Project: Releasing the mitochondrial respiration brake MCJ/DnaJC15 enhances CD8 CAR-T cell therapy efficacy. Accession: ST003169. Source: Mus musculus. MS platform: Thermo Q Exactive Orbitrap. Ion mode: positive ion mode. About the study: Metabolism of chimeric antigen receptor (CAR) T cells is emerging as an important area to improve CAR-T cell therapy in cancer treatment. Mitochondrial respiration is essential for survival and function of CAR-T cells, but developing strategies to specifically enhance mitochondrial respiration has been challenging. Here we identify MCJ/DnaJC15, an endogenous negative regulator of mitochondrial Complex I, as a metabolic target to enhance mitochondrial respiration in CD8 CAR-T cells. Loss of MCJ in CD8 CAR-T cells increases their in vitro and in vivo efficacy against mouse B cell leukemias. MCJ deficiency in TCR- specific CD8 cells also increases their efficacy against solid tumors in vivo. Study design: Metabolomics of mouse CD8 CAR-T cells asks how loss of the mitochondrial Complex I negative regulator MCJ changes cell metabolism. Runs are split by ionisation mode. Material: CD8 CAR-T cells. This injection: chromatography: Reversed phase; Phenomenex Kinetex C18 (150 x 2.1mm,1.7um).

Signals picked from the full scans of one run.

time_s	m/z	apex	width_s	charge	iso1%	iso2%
39	556.860	3.5e6	1	-	-	-
39	566.889	3.1e6	1	-	-	-
39	624.848	2.7e6	1	-	-	-
39	634.876	2.2e6	1	-	-	-
39	692.835	2.1e6	1	-	-	-
39	378.900	1.5e6	1	-	-	-
39	702.864	1.3e6	1	-	-	-
39	490.869	1.2e6	1	-	-	-
39	216.923	1.7e7	2	1	2	32
39	158.964	1.2e7	1	-	-	-
39	175.119	8.3e6	2	1	6	-
39	352.898	5.4e6	1	-	-	-
39	232.897	2.5e6	1	-	-	-
39	219.083	2.4e6	2	-	-	-
39	410.856	2.1e6	1	-	-	-
39	478.844	2.0e6	1	-	-	-
39	487.032	1.8e6	1	-	-	-
39	354.895	1.6e6	1	-	-	-
39	342.869	1.5e6	1	-	-	-
39	284.910	1.5e6	1	-	-	-
39	546.831	1.5e6	1	-	-	-
39	614.819	1.5e6	1	-	-	-
39	412.853	1.3e6	1	-	-	-
39	682.806	1.2e6	1	-	-	-
39	283.070	2.4e7	1	1	9	5
39	351.057	8.4e6	1	1	9	-
39	104.107	6.9e6	1	1	8	-
39	419.045	4.1e6	1	1	12	-
39	80.948	3.8e6	2	-	-	-
39	299.044	3.4e6	1	-	-	-
39	425.215	2.3e6	2	1	22	-
39	409.016	1.8e6	1	-	-	-
39	206.894	1.7e6	2	-	-	-
39	164.930	1.6e6	2	-	-	-
39	280.092	3.3e6	1	-	-	-
39	341.029	3.0e6	2	-	-	-
39	191.040	1.8e6	2	-	-	-
39	543.151	1.6e6	1	-	-	-
39	262.078	1.4e6	2	-	-	-
40	239.106	8.9e7	1	1	9	4
40	261.088	4.6e7	2	1	9	4
40	277.062	7.1e6	1	1	7	6
40	203.053	6.0e6	2	1	8	-
40	164.128	3.2e6	2	1	7	-
40	169.058	2.7e6	2	1	5	-
40	90.055	2.1e6	2	-	-	-
40	521.169	1.8e6	1	1	18	9
40	398.987	1.6e6	1	-	-	-
40	218.114	1.6e7	2	1	10	1
40	499.187	1.4e7	1	1	15	-
40	477.205	1.3e7	1	1	16	8
40	240.096	9.4e6	1	-	-	-
40	298.154	6.9e6	1	-	-	-
40	207.985	3.0e6	2	1	3	6
40	198.001	2.3e6	3	-	-	-
40	478.194	1.9e6	1	-	-	-
40	134.045	1.5e6	1	-	-	-
40	147.076	1.0e7	2	1	5	-
40	98.984	4.8e6	1	-	-	-
40	162.112	4.4e6	2	1	6	-
40	130.050	3.0e6	2	1	5	-
40	257.968	2.1e6	2	-	-	-
40	184.073	2.0e6	2	1	5	-
40	118.086	6.4e6	1	1	6	-
40	148.060	4.7e6	2	1	5	-
40	352.165	2.7e6	1	1	14	-
40	116.071	2.6e6	1	-	-	-
40	456.212	2.2e6	2	1	14	-
40	370.175	1.7e6	1	-	-	-
40	126.022	1.4e6	2	-	-	-
41	132.077	5.4e6	2	1	4	1
41	354.169	1.5e6	1	1	12	-
41	116.071	8.0e6	2	1	6	-
41	98.984	6.2e6	2	-	-	-
42	116.071	7.7e6	1	1	6	-
42	403.233	2.0e6	89	1	23	-
46	89.507	1.5e6	2	-	-	-
47	98.512	1.9e6	3	-	-	-
47	90.526	1.5e6	2	-	-	-
47	118.086	2.3e6	5	1	5	-
48	89.507	2.3e6	2	-	-	-
49	81.521	1.7e6	3	-	-	-
49	89.507	3.5e6	3	-	-	-
49	158.961	2.5e6	3	1	3	-
49	143.040	2.0e6	7	-	-	-
49	145.035	1.2e6	9	-	-	-
50	90.526	2.5e6	2	-	-	-
50	130.008	2.5e6	7	-	-	-
50	176.013	1.5e6	4	1	4	2
50	81.521	2.0e6	2	-	-	-
51	98.512	3.5e6	1	-	-	-
51	110.020	1.2e6	2	-	-	-
52	158.961	2.7e6	2	-	-	-
52	98.512	3.7e6	3	-	-	-
52	204.123	2.2e6	1	-	-	-
53	204.123	5.0e6	2	1	11	1
53	90.526	2.8e6	4	-	-	-
53	81.521	2.1e6	4	-	-	-
53	102.128	1.3e6	1	1	10	-
54	308.091	2.3e7	1	1	10	4
54	307.083	2.4e7	1	2	23	-
54	150.058	1.2e7	1	1	5	4
54	170.081	3.5e6	1	1	10	-
54	90.526	2.8e6	2	-	-	-
54	205.029	2.8e6	1	-	-	-
54	123.055	2.6e6	1	-	-	-
54	314.100	2.4e6	1	1	11	-
54	174.034	1.7e6	1	-	-	-
54	176.030	1.7e6	1	1	10	-
54	202.029	1.6e6	1	-	-	-
54	133.032	1.4e6	1	-	-	-
54	182.081	1.1e7	2	1	10	1
54	165.055	1.9e6	2	1	11	-
55	98.512	3.6e6	2	-	-	-
57	132.102	6.2e6	1	-	-	-
57	89.507	4.1e6	1	-	-	-
58	90.526	3.0e6	2	-	-	-
58	132.102	2.6e7	2	1	0	-
58	86.097	4.9e6	2	1	4	-
58	133.105	1.8e6	2	1	2	-
59	89.507	4.2e6	2	-	-	-
59	98.512	4.1e6	4	-	-	-
59	81.521	2.4e6	4	-	-	-
59	90.526	2.9e6	2	-	-	-
60	89.507	4.2e6	1	-	-	-
62	132.102	3.0e7	2	1	0	-
62	86.097	4.5e6	2	1	4	-
62	133.105	2.0e6	2	1	2	-
62	89.507	4.4e6	2	-	-	-
62	98.512	4.3e6	4	-	-	-
62	158.961	2.9e6	12	-	-	-
62	110.020	1.6e6	11	-	-	-
63	89.507	3.9e6	2	-	-	-
63	90.526	3.1e6	6	-	-	-
64	89.507	4.4e6	1	-	-	-
65	89.507	4.5e6	2	-	-	-
65	90.526	3.3e6	4	-	-	-
65	81.521	2.6e6	9	-	-	-
66	158.961	2.7e6	2	-	-	-
66	173.078	2.3e6	2	1	7	1
66	98.512	4.3e6	3	-	-	-
66	110.020	1.9e6	5	-	-	-
67	102.034	1.2e6	6	-	-	-
67	98.512	4.3e6	1	-	-	-
68	89.507	4.3e6	2	-	-	-
69	89.507	4.7e6	2	-	-	-
69	90.526	3.2e6	1	-	-	-
69	81.521	2.7e6	3	-	-	-
71	90.526	3.1e6	1	-	-	-
72	90.526	3.2e6	4	-	-	-
72	81.521	2.6e6	2	-	-	-
73	98.512	4.2e6	2	-	-	-
73	89.507	4.3e6	1	-	-	-
74	130.008	1.5e6	33	-	-	-
74	98.512	4.4e6	6	-	-	-
74	90.526	3.3e6	4	-	-	-
74	158.961	2.7e6	11	-	-	-
77	89.507	4.8e6	1	-	-	-
77	90.526	3.3e6	4	-	-	-
77	81.521	2.8e6	7	-	-	-
78	145.035	1.3e6	31	-	-	-
78	158.961	2.6e6	26	-	-	-
80	90.526	3.1e6	2	-	-	-
80	89.507	4.7e6	5	-	-	-
80	81.521	2.6e6	1	-	-	-
80	110.020	1.7e6	3	-	-	-
82	182.985	1.2e6	24	-	-	-
82	141.959	1.2e6	46	-	-	-
83	89.507	4.3e6	1	-	-	-
83	81.521	2.7e6	4	-	-	-
84	98.512	4.3e6	3	-	-	-
84	90.526	3.5e6	9	-	-	-
84	89.507	4.3e6	1	-	-	-
84	110.020	1.7e6	3	-	-	-
85	89.507	4.5e6	9	-	-	-
85	166.086	8.2e6	3	1	10	1
85	110.020	1.6e6	7	-	-	-
87	81.521	2.6e6	4	-	-	-
87	81.521	2.5e6	2	-	-	-
89	98.512	3.2e6	2	-	-	-
90	90.526	3.2e6	4	-	-	-
91	90.526	3.0e6	1	-	-	-
91	98.512	2.4e6	1	-	-	-
93	90.526	2.9e6	1	-	-	-
95	90.526	3.0e6	4	-	-	-
95	98.512	2.2e6	2	-	-	-
96	90.526	2.7e6	2	-	-	-
97	98.512	2.0e6	1	-	-	-
98	81.521	1.9e6	2	-	-	-
98	89.507	1.9e6	1	-	-	-
100	90.526	2.5e6	2	-	-	-
101	217.105	1.8e6	1	-	-	-
101	90.526	2.3e6	1	-	-	-
101	81.521	1.8e6	1	-	-	-
102	217.105	2.5e6	1	1	8	1
102	195.123	1.8e6	2	1	8	-
102	89.507	1.9e6	3	-	-	-
103	98.512	1.8e6	1	-	-	-
103	90.526	2.2e6	2	-	-	-
104	81.521	2.0e6	1	-	-	-
104	709.935	2.6e6	1	1	2	4
104	710.078	2.3e6	1	-	-	-
104	828.090	1.9e6	1	-	-	-
104	709.792	1.8e6	1	1	7	-
104	710.222	1.8e6	1	-	-	-
104	827.923	1.4e6	1	3	118	-
104	828.424	1.3e6	1	-	-	-
105	477.933	2.0e6	1	3	80	-
105	81.521	1.9e6	8	-	-	-
105	157.084	3.1e6	1	1	6	-
106	239.149	4.2e6	1	1	12	-
106	261.131	2.2e6	1	1	10	-
106	205.097	3.4e6	1	1	12	-
106	188.071	2.5e6	1	1	12	-
108	111.020	4.5e6	3	-	-	-
108	335.106	2.3e7	2	1	18	4
108	130.159	2.0e6	2	1	8	-
108	288.069	1.3e6	2	2	22	-
109	111.020	7.1e6	2	-	-	-
109	110.020	3.4e6	4	-	-	-
109	215.125	2.9e6	2	1	8	-
109	210.110	2.0e6	2	1	8	-
109	170.118	2.0e6	2	1	9	-
110	89.507	3.2e6	5	-	-	-
110	102.034	2.1e6	13	-	-	-
110	90.507	1.4e6	4	-	-	-
110	99.512	2.2e6	15	-	-	-
110	112.018	3.1e6	4	-	-	-
111	240.181	2.4e6	2	1	11	-
111	110.020	5.1e6	1	-	-	-
112	353.117	1.1e7	2	1	17	4
112	89.507	3.6e6	2	-	-	-
112	98.512	3.1e6	19	-	-	-
112	309.127	1.4e6	2	1	16	4
113	273.167	2.7e6	3	1	13	-
113	251.185	2.4e6	3	1	12	-
113	111.020	8.8e6	4	-	-	-
113	154.990	1.2e6	21	-	-	-
114	111.020	8.8e6	4	-	-	-
115	309.227	1.4e6	3	1	18	-
116	110.020	6.2e6	1	-	-	-
116	110.020	6.5e6	5	-	-	-
117	233.078	1.5e6	2	1	13	-
117	160.043	3.0e6	1	1	8	4
118	335.106	5.3e6	2	1	16	4
118	176.071	1.9e6	2	1	10	-
119	244.191	1.6e6	3	1	11	-
119	226.180	1.5e6	3	1	14	-
119	110.020	5.9e6	7	-	-	-
119	274.274	5.2e6	3	1	18	2
121	594.377	1.8e6	14	1	31	-
121	496.340	4.7e6	10	1	26	4
121	343.295	1.5e6	3	1	23	-
122	703.575	2.4e6	13	-	-	-
122	295.227	1.3e6	3	1	19	-
122	331.248	3.2e6	3	1	19	-
122	277.128	1.5e6	3	1	13	-
122	299.110	1.3e6	3	1	11	-
123	758.570	4.0e6	16	-	-	-
123	757.558	1.7e6	17	-	-	-
124	228.196	1.2e6	1	-	-	-
124	261.110	2.1e6	3	1	14	-
124	759.574	1.9e6	16	-	-	-
124	806.570	2.0e7	16	1	51	15
124	756.554	3.7e6	17	-	-	-
124	768.554	2.5e6	25	1	45	-
124	760.586	2.0e6	16	-	-	-
124	786.602	1.3e6	16	-	-	-
125	228.196	3.0e6	3	1	14	-
125	110.020	5.3e6	2	-	-	-
125	792.554	1.7e6	21	-	-	-
125	780.554	1.7e6	16	-	-	-
126	163.112	1.5e6	3	1	10	-
126	302.305	1.4e6	3	1	20	-
126	331.248	2.1e6	3	1	18	-
127	110.020	5.0e6	5	-	-	-
128	327.008	3.0e6	2	1	9	96
128	304.175	1.2e6	3	1	17	-
129	158.154	2.8e6	3	1	10	-
129	270.316	1.8e6	3	1	19	-
129	398.241	1.4e6	2	1	20	-
129	393.286	8.6e6	3	1	22	3
129	376.260	3.1e6	3	1	20	3
129	421.317	1.8e6	3	1	22	-
133	110.020	4.5e6	3	-	-	-
133	304.300	6.7e6	3	1	22	3
134	81.045	2.0e6	14	-	-	-
134	110.020	5.2e6	1	-	-	-
135	89.507	2.4e6	12	-	-	-
136	195.102	2.0e6	2	1	12	-
136	110.020	7.0e6	2	-	-	-
137	89.507	2.7e6	1	-	-	-
138	89.507	3.0e6	1	-	-	-
138	98.512	1.7e6	7	-	-	-
138	110.020	8.1e6	4	-	-	-
138	74.096	1.5e6	19	-	-	-
138	182.985	1.3e6	15	-	-	-
139	81.045	1.9e6	3	-	-	-
141	267.172	3.0e6	2	1	12	-
142	298.347	1.7e6	4	1	22	2
143	399.251	2.0e6	2	1	19	2
144	110.020	4.9e6	3	-	-	-
145	81.045	2.0e6	4	-	-	-
146	279.159	1.7e6	2	1	18	2
146	89.507	1.5e6	14	-	-	-
148	81.045	2.1e6	1	-	-	-
150	402.358	1.9e6	5	1	23	3
152	110.020	2.9e6	2	-	-	-
152	332.331	2.8e6	5	-	-	-
154	74.096	1.7e6	5	-	-	-
157	110.020	3.8e6	4	-	-	-
157	428.374	1.2e6	7	1	26	-
157	74.096	1.6e6	5	1	3	-
158	110.020	2.5e6	2	-	-	-
158	600.469	1.4e6	2	1	29	-
159	81.045	2.2e6	2	-	-	-
159	556.442	1.5e6	3	1	31	7
160	512.416	1.6e6	3	1	27	5
160	468.390	1.5e6	3	1	24	4
162	110.020	1.3e6	2	-	-	-
163	74.096	1.6e6	4	-	-	-
163	81.045	2.1e6	4	-	-	-
164	81.045	2.4e6	5	-	-	-
167	81.045	2.6e6	8	-	-	-
171	110.020	1.5e6	4	-	-	-
174	110.020	1.2e6	3	-	-	-
174	81.045	2.1e6	5	-	-	-
177	74.096	1.4e6	6	-	-	-
178	81.045	2.1e6	1	-	-	-
180	81.045	2.1e6	4	-	-	-
182	74.096	1.4e6	5	-	-	-
182	81.045	2.3e6	3	-	-	-
185	81.045	2.3e6	2	-	-	-
186	81.045	2.5e6	2	-	-	-
190	81.045	2.2e6	2	-	-	-
190	74.096	1.2e6	3	-	-	-
191	81.045	2.2e6	2	-	-	-
192	81.045	2.0e6	1	-	-	-
194	81.045	2.4e6	2	-	-	-
194	81.045	2.3e6	1	-	-	-
197	81.045	1.8e6	1	-	-	-
198	81.045	2.2e6	1	-	-	-
199	81.045	2.0e6	2	-	-	-
201	81.045	2.3e6	3	-	-	-
204	81.045	2.0e6	3	-	-	-
206	81.045	2.3e6	2	-	-	-
208	81.045	1.9e6	1	-	-	-
208	81.045	2.3e6	1	-	-	-
209	81.045	2.1e6	1	-	-	-
210	81.045	2.2e6	3	-	-	-
210	81.045	2.1e6	2	-	-	-
212	81.045	1.9e6	1	-	-	-
213	81.045	1.8e6	1	-	-	-
213	81.045	1.9e6	2	-	-	-
214	81.045	2.0e6	1	-	-	-
215	81.045	2.2e6	2	-	-	-
217	81.045	2.6e6	3	1	3	-
217	144.982	1.2e6	6	-	-	-
219	81.045	1.9e6	3	-	-	-
223	81.045	1.9e6	2	-	-	-
224	74.096	1.5e6	2	-	-	-
225	74.096	1.6e6	2	-	-	-
226	226.951	1.6e6	1	-	-	-
226	768.555	2.2e6	5	1	50	13
226	782.570	2.8e7	3	1	50	13
226	804.552	7.0e6	2	1	53	-
226	758.570	3.8e6	3	1	46	-
226	81.045	2.4e6	3	-	-	-
226	828.553	1.7e6	2	1	59	27
226	760.586	1.6e6	3	1	44	12
226	86.953	1.4e6	2	-	-	-
226	780.553	1.4e6	2	1	51	-
227	806.570	8.2e6	2	1	52	-
227	756.554	1.9e6	3	1	45	-
227	703.575	1.3e6	5	1	43	8
227	112.018	9.6e6	1	-	-	-
227	144.982	5.0e6	3	1	4	49
227	118.086	1.6e6	1	-	-	-
227	223.988	3.0e6	4	1	6	-
227	102.034	1.4e7	1	-	-	-
228	111.020	2.1e8	2	1	0	6
228	184.986	4.6e7	2	1	5	34
228	131.534	2.6e7	2	-	-	-
228	99.512	2.0e7	2	-	-	-
228	81.521	1.9e7	1	-	-	-
228	111.522	1.9e7	2	-	-	-
228	139.988	1.8e7	2	1	4	42
228	94.045	1.2e7	2	-	-	-
228	132.531	1.1e7	2	-	-	-
228	112.520	7.5e6	2	-	-	-
228	113.964	7.0e6	1	-	-	-
228	122.547	5.3e6	1	-	-	-
228	165.991	4.6e6	2	1	4	35
228	140.996	4.6e6	2	1	6	42
228	115.964	3.7e6	2	-	-	-
228	112.518	3.4e6	2	-	-	-
228	132.035	3.0e6	2	-	-	-
228	226.012	3.0e6	1	1	9	47
228	114.017	2.8e6	2	-	-	-
228	73.532	2.7e6	2	-	-	-
